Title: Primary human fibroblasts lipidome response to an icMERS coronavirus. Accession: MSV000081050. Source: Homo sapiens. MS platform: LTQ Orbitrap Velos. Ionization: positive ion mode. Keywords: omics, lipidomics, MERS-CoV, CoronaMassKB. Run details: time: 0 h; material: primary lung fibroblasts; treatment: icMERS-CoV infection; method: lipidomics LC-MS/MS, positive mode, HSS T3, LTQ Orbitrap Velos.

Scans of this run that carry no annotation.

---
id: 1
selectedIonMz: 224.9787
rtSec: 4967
mz: [105.0335, 108.9039, 122.9890, 138.0004, 156.0114, 162.0005, 164.9226, 166.9574, 166.9792, 179.0271, 180.0115, 183.1129, 184.9684, 196.9660, 197.0383, 207.1497, 207.9762, 224.9790]
height: [125, 75, 65, 558, 87, 233, 214, 1141, 90, 410, 70, 236, 68, 241, 81, 87, 115, 10000]

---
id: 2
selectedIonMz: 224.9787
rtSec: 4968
mz: [83.0670, 110.0909, 113.1302, 123.1235, 137.1180, 154.9994, 165.0454, 166.1655, 167.1475, 169.0721, 179.0851, 181.0909, 182.2013, 183.1640, 184.0259, 189.1791, 197.0877, 207.1513, 208.1226]
height: [548, 265, 230, 656, 573, 201, 2258, 474, 329, 348, 10000, 692, 274, 879, 4285, 1250, 399, 7202, 431]

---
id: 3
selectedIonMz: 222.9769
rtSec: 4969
mz: [97.0168, 107.1202, 109.0665, 113.1252, 114.9548, 124.1398, 127.0956, 135.0659, 149.1509, 162.0132, 163.0271, 164.1771, 165.1522, 167.1274, 177.1370, 181.9959, 187.0757, 195.1345, 205.2017, 206.0507, 206.9596]
height: [499, 370, 330, 1202, 426, 390, 460, 737, 343, 358, 3232, 242, 500, 1212, 4502, 4517, 1322, 1194, 10000, 583, 490]

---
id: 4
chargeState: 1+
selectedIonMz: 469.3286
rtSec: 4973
mz: [259.0815, 329.2687, 337.2168, 339.2880, 363.1377, 367.3154, 384.1136, 387.0685, 389.2137, 395.2839, 409.2018, 410.3466, 411.4224, 423.6924, 426.3567, 430.4531, 433.4785, 439.4135, 447.1984, 451.3898, 452.4676, 460.5481]
height: [379, 4705, 552, 500, 490, 513, 1035, 389, 574, 440, 4100, 1450, 547, 398, 539, 853, 1320, 690, 420, 10000, 6549, 1993]

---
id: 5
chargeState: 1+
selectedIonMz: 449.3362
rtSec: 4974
mz: [85.0029, 100.1005, 141.0071, 142.1118, 143.1714, 150.9956, 281.1177, 289.2860, 290.2919, 291.1597, 307.2412, 308.2408, 309.2483, 335.3831, 389.2515, 391.2430, 405.3266, 413.3017, 430.4962, 431.4089, 432.2908, 433.1546]
height: [2063, 2542, 8613, 8013, 1345, 1370, 1342, 3198, 4077, 4675, 1305, 3335, 4641, 1279, 3386, 3491, 1914, 2959, 1462, 10000, 2593, 2205]

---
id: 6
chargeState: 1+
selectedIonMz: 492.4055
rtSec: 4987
mz: [235.2041, 325.3058, 340.2959, 351.2740, 374.2767, 381.4369, 386.2452, 407.1338, 429.4861, 430.7215, 432.2200, 436.4374, 437.3946, 447.4728, 448.4510, 455.3499, 456.4072, 457.5248, 461.5483, 474.5141, 475.4902, 483.7394]
height: [652, 712, 807, 680, 1103, 608, 1831, 1875, 1000, 635, 2686, 648, 676, 8315, 773, 733, 1199, 1245, 597, 10000, 4258, 751]

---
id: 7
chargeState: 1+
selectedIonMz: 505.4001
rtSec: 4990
mz: [174.9505, 209.0730, 283.2530, 379.3289, 420.2216, 420.8510, 428.5275, 429.4687, 443.3890, 445.4267, 446.4384, 447.2748, 459.4621, 461.2232, 473.4806, 475.6739, 485.4519, 486.8379, 487.5893, 488.4639, 489.3904, 497.2590]
height: [733, 844, 986, 484, 724, 839, 565, 739, 598, 4243, 817, 2208, 779, 733, 646, 732, 525, 1753, 10000, 3337, 662, 4417]

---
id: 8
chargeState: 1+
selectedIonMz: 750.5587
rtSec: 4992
mz: [184.0853, 185.1166, 186.1005, 364.3705, 365.1985, 387.3412, 390.3057, 461.4965, 609.7152, 626.7794, 627.7326, 638.8879, 665.5424, 669.7592, 671.6464, 673.7607, 690.3842, 714.7606, 719.3751, 731.9455, 732.9153, 733.6874]
height: [5552, 897, 866, 3379, 791, 1567, 3438, 691, 850, 10000, 705, 1317, 1859, 1158, 671, 641, 1387, 1393, 991, 1390, 3701, 1517]

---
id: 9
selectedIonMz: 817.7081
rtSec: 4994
mz: [183.9557, 185.0423, 186.0751, 489.4611, 519.4114, 685.5626, 686.6216, 730.8243, 757.7147, 758.6961, 759.7128, 760.7002, 799.8522, 800.7337]
height: [10000, 1575, 536, 215, 212, 422, 217, 211, 389, 525, 423, 264, 3167, 220]

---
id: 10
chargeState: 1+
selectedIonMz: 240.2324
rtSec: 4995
mz: [72.0492, 100.1254, 127.0392, 133.0514, 156.1404, 158.1671, 164.1645, 169.2060, 179.8984, 181.1086, 182.0210, 183.0235, 187.1238, 194.1762, 198.2195, 199.0981, 199.9284, 203.0970, 212.0312, 222.1477, 223.1709, 224.1056]
height: [585, 510, 530, 253, 533, 244, 326, 493, 5337, 10000, 9043, 515, 348, 319, 307, 1044, 337, 275, 504, 4412, 1763, 402]

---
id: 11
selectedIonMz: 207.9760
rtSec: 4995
mz: [94.9324, 100.8744, 125.8680, 166.0861, 190.1591, 190.8083, 196.2091, 207.9763]
height: [103, 101, 97, 161, 169, 111, 99, 10000]

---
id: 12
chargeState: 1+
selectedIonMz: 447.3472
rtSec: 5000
mz: [85.0468, 99.0226, 141.0403, 148.9383, 287.3123, 289.0901, 307.1823, 431.2222]
height: [2074, 1964, 7710, 629, 207, 10000, 3479, 256]

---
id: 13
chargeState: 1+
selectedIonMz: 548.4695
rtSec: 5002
mz: [221.1503, 270.3289, 305.2067, 306.2624, 311.2833, 417.1339, 419.4276, 431.3652, 444.2772, 461.4097, 474.7174, 475.5116, 482.7619, 488.5491, 489.4358, 490.3190, 506.2923, 507.3786, 529.6971, 530.5871, 531.5178, 540.0685]
height: [638, 1043, 2322, 1461, 745, 1361, 1705, 911, 587, 1240, 2268, 10000, 582, 2266, 1575, 1682, 1312, 757, 765, 7861, 6797, 4868]

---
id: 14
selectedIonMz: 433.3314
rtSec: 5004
mz: [85.0352, 99.1334, 127.0485, 141.1007, 149.0156, 177.9735, 209.0179, 210.9606, 275.1305, 289.0419, 293.1751, 307.2319, 319.0340, 321.0446, 322.9224, 373.3638, 375.3019, 389.1985, 391.0468, 415.3314, 416.3954, 424.7682]
height: [2822, 1268, 8369, 5957, 1879, 808, 1004, 816, 8545, 10000, 2661, 3103, 1011, 3027, 3384, 2085, 2384, 829, 1203, 4834, 4189, 1025]

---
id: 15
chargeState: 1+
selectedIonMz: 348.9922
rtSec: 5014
mz: [95.0192, 121.0069, 169.0132, 177.0820, 183.1313, 185.1246, 199.1795, 205.0779, 210.2527, 211.1834, 217.2581, 220.2202, 235.2680, 264.1992, 267.2748, 279.2794, 289.1864, 290.1487, 291.0906, 317.2704, 331.2216, 332.2445]
height: [946, 562, 607, 455, 627, 637, 596, 546, 903, 740, 425, 378, 499, 712, 677, 696, 660, 648, 817, 922, 10000, 2440]

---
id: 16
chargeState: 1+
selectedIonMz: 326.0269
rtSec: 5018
mz: [110.0731, 165.1012, 180.0792, 182.2081, 212.0984, 224.1169, 237.2157, 241.2498, 253.2386, 255.2516, 263.0822, 265.9647, 266.9960, 268.1769, 284.2394, 284.9922, 289.2560, 290.1383, 291.2795, 298.1843, 308.2978, 309.1527]
height: [396, 510, 667, 1685, 1150, 718, 884, 816, 417, 685, 760, 10000, 5552, 2170, 1407, 1204, 1584, 961, 446, 454, 8320, 4316]

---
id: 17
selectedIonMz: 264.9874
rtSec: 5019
mz: [132.1384, 133.1415, 207.0033, 221.9928, 222.9769, 223.9782, 224.9789, 247.9719, 264.9869]
height: [207, 205, 523, 760, 10000, 6470, 2573, 273, 7290]

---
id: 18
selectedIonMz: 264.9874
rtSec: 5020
mz: [111.0337, 132.1108, 133.0686, 134.1229, 137.1130, 142.9783, 161.1907, 163.1110, 177.2084, 181.0506, 184.0047, 191.1090, 204.2117, 205.1696, 207.0746, 211.1654, 219.1508, 223.1667, 224.2339, 237.1227, 247.1786, 248.1456]
height: [423, 8062, 10000, 1501, 482, 528, 674, 832, 923, 1075, 448, 432, 732, 1443, 2549, 511, 1285, 1140, 435, 1002, 8638, 1335]

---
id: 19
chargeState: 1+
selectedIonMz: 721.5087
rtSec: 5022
mz: [174.8291, 184.0735, 185.0768, 186.2405, 229.2639, 245.9027, 248.1131, 297.1584, 306.0708, 402.9631, 583.7049, 680.9091, 713.1397, 713.7216]
height: [542, 10000, 1111, 530, 529, 590, 569, 650, 536, 560, 720, 679, 620, 668]

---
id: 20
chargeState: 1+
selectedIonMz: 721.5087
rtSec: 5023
mz: [184.0824, 185.1053, 352.2809, 353.2968, 464.5695, 477.6696, 538.7161, 553.8014, 589.8912, 595.6157, 597.7347, 605.7272, 606.7751, 659.5526, 661.6487, 663.4117, 685.7914, 686.9417, 690.7291, 702.8245, 703.7455, 705.0107]
height: [9570, 1989, 2015, 2101, 2728, 2689, 2583, 3237, 2524, 3965, 2646, 1729, 3411, 2363, 4759, 8158, 5697, 4082, 1686, 3244, 10000, 2497]

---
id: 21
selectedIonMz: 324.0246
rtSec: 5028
mz: [179.0278, 222.9769, 264.0032, 264.9874]
height: [225, 1864, 4636, 10000]

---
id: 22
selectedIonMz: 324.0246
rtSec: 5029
mz: [111.0053, 137.1527, 155.1755, 179.0955, 180.0942, 193.0946, 197.1658, 235.0705, 240.2385, 261.1694, 264.0336, 264.9666, 266.0475, 272.2828, 277.2058, 279.0739, 282.1024, 293.3363, 305.2958, 306.2626, 307.1727, 316.1296]
height: [577, 590, 897, 620, 678, 1037, 1084, 1039, 861, 1273, 5547, 7588, 1669, 933, 1125, 1492, 2135, 770, 5049, 10000, 5820, 829]

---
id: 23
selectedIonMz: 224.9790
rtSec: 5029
mz: [105.0335, 108.9041, 138.0005, 138.9845, 156.0109, 162.0004, 164.9226, 165.1022, 165.1385, 166.9574, 166.9792, 179.0272, 180.0115, 183.1130, 184.9682, 196.9664, 207.1494, 207.9619, 207.9766, 224.9791]
height: [100, 79, 623, 73, 66, 235, 157, 52, 51, 1361, 62, 382, 53, 287, 72, 231, 51, 53, 84, 10000]

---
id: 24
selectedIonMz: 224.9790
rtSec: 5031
mz: [83.0908, 95.1054, 97.0912, 111.0971, 123.0245, 140.0919, 143.1642, 149.1361, 165.1414, 168.1946, 171.0310, 179.1099, 183.1432, 183.9886, 189.1908, 197.2304, 202.0531, 206.0160, 207.1376, 208.2009]
height: [251, 213, 245, 359, 303, 227, 410, 403, 868, 420, 213, 10000, 2339, 2751, 1343, 1017, 227, 222, 8101, 1082]

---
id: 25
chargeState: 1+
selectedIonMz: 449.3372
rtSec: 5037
mz: [85.1205, 141.0648, 142.1118, 143.1088, 150.0436, 177.0768, 204.2008, 289.1718, 290.2766, 291.2558, 308.2965, 309.2577, 319.3956, 346.2952, 388.3724, 389.3950, 391.3169, 403.3872, 406.2087, 430.2947, 431.4513, 433.2601]
height: [1938, 7573, 3184, 2080, 801, 894, 746, 1571, 6846, 5552, 2280, 3523, 1409, 850, 1130, 3533, 3657, 1201, 721, 770, 10000, 2415]

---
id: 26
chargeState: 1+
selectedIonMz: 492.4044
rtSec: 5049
mz: [180.1828, 237.2735, 253.2108, 262.2371, 270.3339, 320.3719, 347.1291, 380.1973, 405.2709, 407.2856, 432.4558, 433.2524, 434.4164, 447.4446, 451.4504, 456.4988, 471.0464, 474.4272, 475.4217, 476.3924, 483.3869, 484.0722]
height: [648, 791, 1361, 678, 2180, 1257, 759, 966, 1255, 1796, 6655, 704, 2203, 7456, 1342, 775, 823, 10000, 4604, 960, 1003, 2455]

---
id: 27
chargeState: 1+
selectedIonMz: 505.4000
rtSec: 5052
mz: [137.0508, 177.0916, 269.0965, 295.3022, 347.2551, 369.2806, 370.7905, 391.4314, 397.3163, 417.4435, 420.3565, 443.1316, 445.3466, 446.2326, 447.3070, 459.5393, 462.4582, 463.3348, 469.4441, 487.5895, 488.5656, 497.1476]
height: [420, 562, 418, 592, 420, 439, 778, 404, 514, 772, 663, 593, 3677, 411, 1638, 1100, 406, 600, 781, 10000, 2003, 1290]

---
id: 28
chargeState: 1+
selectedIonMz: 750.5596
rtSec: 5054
mz: [110.0852, 184.0735, 185.0776, 186.0772, 217.0641, 272.1600, 284.9776, 302.7962, 401.2485, 411.2433, 511.3024, 567.0069, 601.3375, 626.5820, 732.4055]
height: [588, 10000, 2164, 1552, 627, 555, 704, 671, 708, 709, 702, 687, 641, 1057, 748]

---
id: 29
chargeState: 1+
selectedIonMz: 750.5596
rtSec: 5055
mz: [184.0472, 185.0596, 361.3707, 364.3900, 390.4095, 578.4251, 589.7297, 609.6967, 626.8785, 639.6912, 662.4803, 663.6996, 688.2067, 689.6966, 690.4389, 691.5145, 692.7322, 706.6172, 714.7004, 721.4393, 732.6852, 734.1233]
height: [4822, 3289, 4143, 4971, 4304, 1959, 2048, 2103, 10000, 1808, 2446, 1818, 1711, 1527, 2786, 1523, 2993, 1638, 1653, 1587, 7095, 1476]

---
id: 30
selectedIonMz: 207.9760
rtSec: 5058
mz: [166.0867, 169.8578, 190.1219, 190.1585, 207.9764]
height: [242, 104, 142, 154, 10000]

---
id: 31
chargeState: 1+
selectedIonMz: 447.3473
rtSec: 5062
mz: [85.0439, 99.0290, 141.0234, 148.9246, 167.0252, 287.9274, 289.0938, 307.1644, 429.4538, 431.2910]
height: [2350, 1676, 8213, 965, 201, 297, 10000, 3811, 238, 236]

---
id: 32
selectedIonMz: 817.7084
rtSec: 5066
mz: [183.9616, 184.9907, 186.1484, 519.6238, 548.5980, 574.5930, 645.3790, 667.5146, 676.3563, 685.5793, 729.9418, 732.0538, 745.7169, 753.8353, 757.6669, 758.6592, 781.8375, 799.8030, 800.7589]
height: [10000, 1948, 780, 217, 311, 306, 255, 216, 220, 287, 287, 277, 275, 511, 314, 392, 266, 2412, 355]

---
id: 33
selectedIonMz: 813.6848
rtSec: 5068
mz: [184.0070, 499.4206, 525.5796, 539.6648, 557.7068, 558.5571, 571.6760, 583.5079, 668.7965, 728.8718, 752.3407, 753.5158, 754.7078, 755.6106, 756.8130, 769.8359, 771.7596, 795.0095, 795.7873, 796.7489, 797.8468, 802.5187]
height: [10000, 238, 234, 272, 424, 367, 410, 327, 270, 359, 410, 984, 1331, 682, 269, 267, 251, 344, 3857, 307, 269, 273]

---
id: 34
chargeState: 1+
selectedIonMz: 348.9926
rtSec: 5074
mz: [109.1022, 112.0754, 121.1005, 175.0559, 189.8230, 221.9731, 231.0934, 245.0780, 257.7319, 299.9426]
height: [8283, 10000, 7221, 8768, 6836, 6955, 7445, 7042, 6644, 6461]

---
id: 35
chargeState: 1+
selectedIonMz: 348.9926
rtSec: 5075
mz: [97.0661, 122.9376, 187.1631, 192.1468, 195.1306, 233.1916, 236.2162, 247.1474, 251.1021, 264.2137, 265.2725, 268.0999, 289.1811, 289.9364, 291.3633, 303.2755, 306.1415, 307.0804, 313.3879, 326.0489, 327.0172, 331.2644]
height: [1053, 817, 1501, 1021, 2617, 1998, 928, 981, 1371, 1887, 881, 1764, 6382, 1329, 912, 1780, 2122, 1830, 2563, 1475, 1005, 10000]

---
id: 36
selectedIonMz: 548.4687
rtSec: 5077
mz: [305.1721, 306.1586, 357.3651, 373.4127, 403.2468, 405.4443, 417.3215, 436.4475, 447.4877, 453.4368, 474.0624, 475.4623, 488.4013, 489.3381, 490.3707, 512.5471, 529.4520, 530.5939, 531.5348, 532.4617, 534.9635, 540.2463]
height: [1521, 1599, 352, 455, 408, 640, 445, 453, 406, 433, 813, 10000, 1808, 1511, 2198, 694, 590, 3608, 3303, 417, 452, 3840]

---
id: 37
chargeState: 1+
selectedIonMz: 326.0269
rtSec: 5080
mz: [123.0552, 181.1559, 183.1261, 207.1422, 210.2205, 234.2549, 235.2904, 240.1860, 244.1244, 251.2989, 263.1732, 266.1018, 267.0224, 268.1960, 270.1724, 281.2866, 289.3384, 290.1759, 291.1605, 307.2702, 308.2895, 309.2014]
height: [764, 624, 569, 714, 785, 390, 418, 580, 608, 898, 1344, 10000, 4348, 1285, 490, 1334, 1592, 970, 593, 2448, 5918, 3264]

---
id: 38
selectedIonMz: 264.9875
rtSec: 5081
mz: [132.1383, 133.1417, 181.0241, 207.0034, 221.9931, 222.9770, 223.9782, 224.9791, 247.9721, 264.9871]
height: [209, 216, 216, 476, 745, 10000, 6714, 2705, 299, 7056]

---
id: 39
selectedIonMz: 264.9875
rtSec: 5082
mz: [95.0998, 111.0522, 121.0884, 132.1591, 133.1288, 134.1665, 151.0110, 177.2205, 181.0224, 194.1229, 205.1543, 207.0892, 209.1808, 215.2669, 217.1866, 221.1436, 222.1173, 223.1382, 229.2289, 246.2335, 247.2363, 248.2043]
height: [409, 543, 483, 7017, 8706, 1918, 1000, 1708, 684, 576, 2659, 901, 695, 439, 475, 596, 488, 2172, 727, 719, 10000, 1805]

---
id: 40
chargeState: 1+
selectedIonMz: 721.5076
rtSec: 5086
mz: [184.0493, 213.0978, 328.7486, 409.4388, 415.2603, 465.4661, 515.4726, 595.7675, 597.7148, 633.7098, 636.6715, 645.6592, 661.5009, 662.5693, 663.4821, 685.7698, 686.8837, 688.0892, 703.5224, 704.7959, 705.6725, 712.7361]
height: [5068, 1692, 1365, 1514, 1427, 1588, 1393, 1837, 2595, 3601, 1615, 1320, 4504, 1273, 5093, 1633, 2496, 1648, 10000, 1709, 1740, 1492]

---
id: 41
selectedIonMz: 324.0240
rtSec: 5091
mz: [179.0272, 222.9769, 264.0032, 264.9874]
height: [309, 1995, 4395, 10000]

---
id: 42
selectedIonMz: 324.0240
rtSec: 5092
mz: [156.0186, 179.0964, 180.0849, 187.2297, 192.1937, 204.1814, 210.1831, 235.1620, 242.1273, 263.1765, 264.1234, 265.2775, 267.0718, 278.1581, 280.2639, 282.1701, 287.3229, 288.2582, 289.1907, 305.3812, 306.2392, 307.2894]
height: [921, 3059, 1857, 1000, 1185, 905, 2079, 2152, 908, 1205, 6191, 4609, 1533, 1398, 1770, 2284, 992, 832, 2045, 6528, 10000, 5884]

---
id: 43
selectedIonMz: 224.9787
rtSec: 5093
mz: [95.9455, 102.0785, 111.0141, 123.0195, 125.0318, 135.1042, 143.0049, 149.0030, 152.1892, 156.1013, 162.0934, 165.0705, 179.0988, 182.1667, 183.0388, 183.9286, 188.0898, 193.1696, 197.1684, 207.1208, 208.9637, 210.1048]
height: [245, 348, 393, 687, 584, 639, 402, 215, 599, 366, 715, 1497, 6860, 261, 3501, 2866, 265, 234, 728, 10000, 453, 376]

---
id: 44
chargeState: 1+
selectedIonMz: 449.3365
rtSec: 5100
mz: [141.0570, 142.1767, 179.0324, 289.2868, 290.1509, 291.1928, 307.3408, 308.3554, 309.2316, 364.2631, 369.2406, 373.7264, 386.0923, 388.8141, 389.4599, 391.2808, 405.4097, 413.4098, 430.8199, 431.5252, 432.2792, 433.2628]
height: [4824, 2554, 1545, 1492, 3464, 2289, 524, 2664, 1649, 1118, 720, 630, 749, 722, 3293, 2964, 534, 2045, 728, 10000, 1794, 626]

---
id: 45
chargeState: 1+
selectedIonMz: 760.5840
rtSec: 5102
mz: [183.9815, 184.9717, 281.0146, 375.1705, 476.7985, 524.7166, 619.7749, 701.0670, 701.8300, 741.7951, 742.8250, 743.6778]
height: [10000, 201, 304, 242, 280, 265, 362, 507, 256, 267, 1377, 1158]

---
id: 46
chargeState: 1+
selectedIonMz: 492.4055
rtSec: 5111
mz: [262.1695, 335.3941, 348.3900, 362.3148, 365.3648, 391.3732, 404.8066, 407.1431, 418.4561, 430.2939, 431.4441, 432.4430, 433.3056, 434.3581, 435.4067, 446.8691, 447.5081, 457.4289, 473.7418, 474.5353, 475.4033, 484.1944]
height: [873, 1335, 820, 818, 790, 1605, 2452, 1115, 1098, 801, 1163, 3286, 2001, 2917, 2010, 784, 10000, 1586, 1259, 7505, 6519, 1887]

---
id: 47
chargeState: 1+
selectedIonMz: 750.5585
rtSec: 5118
mz: [184.1578, 185.1579, 312.2427, 364.4102, 373.4255, 387.4259, 390.4579, 479.5535, 480.5687, 609.6599, 626.7144, 646.7724, 665.2953, 674.9485, 679.4602, 690.9257, 706.4775, 714.7861, 715.7972, 732.6177, 733.6115, 740.8550]
height: [2142, 727, 622, 4170, 688, 589, 3635, 577, 504, 951, 10000, 782, 1370, 554, 667, 1986, 1227, 567, 1688, 3682, 1604, 628]

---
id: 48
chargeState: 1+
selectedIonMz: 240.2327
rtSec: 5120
mz: [86.1080, 89.0355, 100.1124, 105.0023, 108.0983, 140.0091, 149.9750, 152.1307, 163.9896, 164.8832, 169.0963, 170.0110, 179.1372, 180.0209, 181.0113, 182.0615, 200.0649, 205.1614, 208.2486, 212.1666, 222.2122, 223.2695]
height: [353, 591, 674, 352, 480, 925, 886, 366, 522, 991, 889, 550, 920, 4058, 10000, 8477, 606, 1067, 703, 1263, 3152, 2622]

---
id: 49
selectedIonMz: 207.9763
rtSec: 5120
mz: [91.0987, 127.9023, 166.0861, 188.0898, 190.1190, 190.1593, 207.9762]
height: [91, 89, 195, 105, 88, 111, 10000]

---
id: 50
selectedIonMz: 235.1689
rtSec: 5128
mz: [118.1360, 175.0111, 176.0120, 177.1449, 179.0800, 193.0849, 199.0130, 217.2070]
height: [10000, 268, 247, 498, 353, 1373, 363, 1649]

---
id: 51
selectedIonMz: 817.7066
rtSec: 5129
mz: [184.0013, 185.0823, 186.1143, 267.3077, 518.5248, 520.6991, 619.4482, 629.0380, 650.7744, 671.9399, 686.4690, 694.7501, 735.3876, 744.7869, 755.8325, 757.9563, 758.7554, 759.7376, 773.4119, 782.9117, 799.9424, 800.8075]
height: [10000, 3501, 782, 217, 352, 226, 265, 240, 240, 245, 1041, 360, 317, 206, 583, 986, 566, 442, 274, 460, 3418, 753]

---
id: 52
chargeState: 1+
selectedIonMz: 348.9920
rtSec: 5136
mz: [96.0264, 123.1159, 141.8165, 179.0272, 252.2354, 253.2786, 288.9814]
height: [2854, 3658, 3574, 5473, 3382, 3411, 10000]

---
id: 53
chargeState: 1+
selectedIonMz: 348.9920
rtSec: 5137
mz: [123.1592, 177.2215, 178.2169, 179.1019, 195.1253, 224.7849, 237.2917, 239.2450, 249.9917, 259.2264, 264.0456, 265.1597, 288.0118, 289.2386, 290.1709, 290.9198, 304.3331, 307.2404, 313.2756, 314.2354, 331.3039, 332.2150]
height: [903, 830, 1015, 994, 2131, 786, 602, 530, 718, 668, 1382, 683, 1140, 1359, 1503, 897, 889, 1404, 1086, 746, 10000, 1436]

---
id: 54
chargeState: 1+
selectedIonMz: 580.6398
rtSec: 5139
mz: [272.8644, 297.3479, 300.3426, 324.3902, 328.2549, 356.3252, 443.4460, 449.0931, 478.5724, 492.9001, 495.1794, 504.5155, 519.9936, 520.9073, 522.2801, 539.3879, 544.6098, 545.5959, 562.7047, 563.7581, 571.4125, 572.3832]
height: [420, 402, 437, 3042, 298, 223, 326, 235, 280, 396, 508, 326, 498, 850, 544, 273, 242, 282, 10000, 6022, 333, 350]

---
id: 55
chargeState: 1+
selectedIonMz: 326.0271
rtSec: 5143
mz: [127.0579, 180.0954, 181.0875, 193.1357, 194.0157, 194.9347, 202.1879, 207.1522, 213.1920, 219.1807, 241.2491, 247.2556, 263.2110, 266.0330, 267.0416, 268.2281, 269.2377, 284.2206, 290.2956, 307.2015, 308.2883, 309.2849]
height: [629, 550, 1208, 1086, 835, 593, 1183, 873, 897, 674, 745, 888, 626, 10000, 3711, 1070, 1354, 1716, 807, 1396, 6333, 2878]

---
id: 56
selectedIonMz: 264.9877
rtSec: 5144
mz: [132.1386, 133.1416, 207.0031, 221.9932, 222.9771, 223.9783, 224.9791, 247.9718, 264.9872]
height: [283, 239, 478, 740, 10000, 7241, 2612, 338, 7456]

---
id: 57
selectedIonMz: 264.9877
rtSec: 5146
mz: [123.0900, 125.0419, 132.1742, 133.1556, 134.1512, 138.9307, 166.1378, 177.1465, 179.0762, 189.1805, 190.2453, 191.2320, 193.1986, 207.0819, 214.1655, 219.2792, 221.2586, 223.1534, 230.2649, 237.1543, 247.2505, 248.3028]
height: [550, 558, 5771, 10000, 684, 665, 276, 1019, 328, 311, 336, 963, 296, 1407, 293, 463, 871, 920, 580, 847, 5898, 757]

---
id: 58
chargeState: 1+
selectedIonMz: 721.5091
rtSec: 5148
mz: [184.0421, 185.2209, 213.0706, 333.3672, 461.3785, 466.3686, 477.2441, 514.4578, 533.6609, 580.7269, 597.6718, 616.1320, 636.7037, 637.4758, 655.7545, 658.1631, 660.7837, 661.6953, 685.8654, 693.7592, 703.5994, 704.6981]
height: [4792, 1180, 1643, 1168, 1382, 1962, 2278, 2639, 2408, 1775, 1427, 1137, 1599, 1144, 1370, 1605, 1494, 5186, 2096, 1752, 10000, 5132]

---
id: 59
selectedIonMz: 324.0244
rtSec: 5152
mz: [179.0271, 222.9769, 264.0033, 264.9875]
height: [327, 1917, 4553, 10000]

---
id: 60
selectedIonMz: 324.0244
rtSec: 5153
mz: [154.0828, 168.1907, 179.1226, 180.0231, 191.2014, 193.1396, 197.1831, 225.2574, 226.1594, 233.1332, 236.1770, 237.2020, 262.8373, 263.9787, 265.0693, 266.1398, 277.1937, 281.3017, 295.3033, 305.2454, 306.3047, 307.2067]
height: [897, 1017, 995, 1118, 1146, 1049, 703, 816, 695, 995, 906, 847, 1335, 8452, 2993, 1149, 765, 1198, 1044, 9277, 10000, 2510]

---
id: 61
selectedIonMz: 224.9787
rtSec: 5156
mz: [105.0333, 108.9041, 138.0005, 156.0110, 162.0008, 164.9225, 165.1006, 166.9575, 166.9797, 179.0273, 183.1127, 184.9672, 196.9661, 197.0383, 207.1490, 207.1855, 207.9763, 224.9791]
height: [111, 112, 520, 64, 220, 124, 51, 1653, 120, 339, 267, 103, 266, 66, 73, 50, 84, 10000]

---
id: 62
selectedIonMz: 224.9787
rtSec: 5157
mz: [84.9598, 123.0326, 124.0371, 135.0695, 137.1385, 137.9829, 150.9709, 152.9849, 161.1323, 164.9324, 167.0154, 169.1219, 170.8372, 179.0977, 180.1776, 184.0004, 189.2155, 196.0438, 197.2165, 206.1841, 207.1708, 208.0855]
height: [294, 1716, 363, 853, 416, 333, 383, 369, 1100, 3035, 432, 775, 512, 8848, 422, 2520, 693, 1117, 3828, 358, 10000, 1387]

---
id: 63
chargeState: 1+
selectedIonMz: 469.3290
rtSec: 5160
mz: [125.9981, 170.9393, 213.2157, 329.1572, 333.2825, 335.2553, 337.2244, 351.3785, 381.3443, 383.4201, 385.2462, 409.3642, 410.4078, 423.4922, 427.1357, 433.5307, 434.4372, 438.8903, 450.8068, 451.5107, 452.3888, 460.8166]
height: [556, 1361, 619, 9811, 557, 538, 840, 539, 810, 651, 1197, 3749, 1078, 595, 1193, 636, 895, 871, 2339, 10000, 9858, 2975]
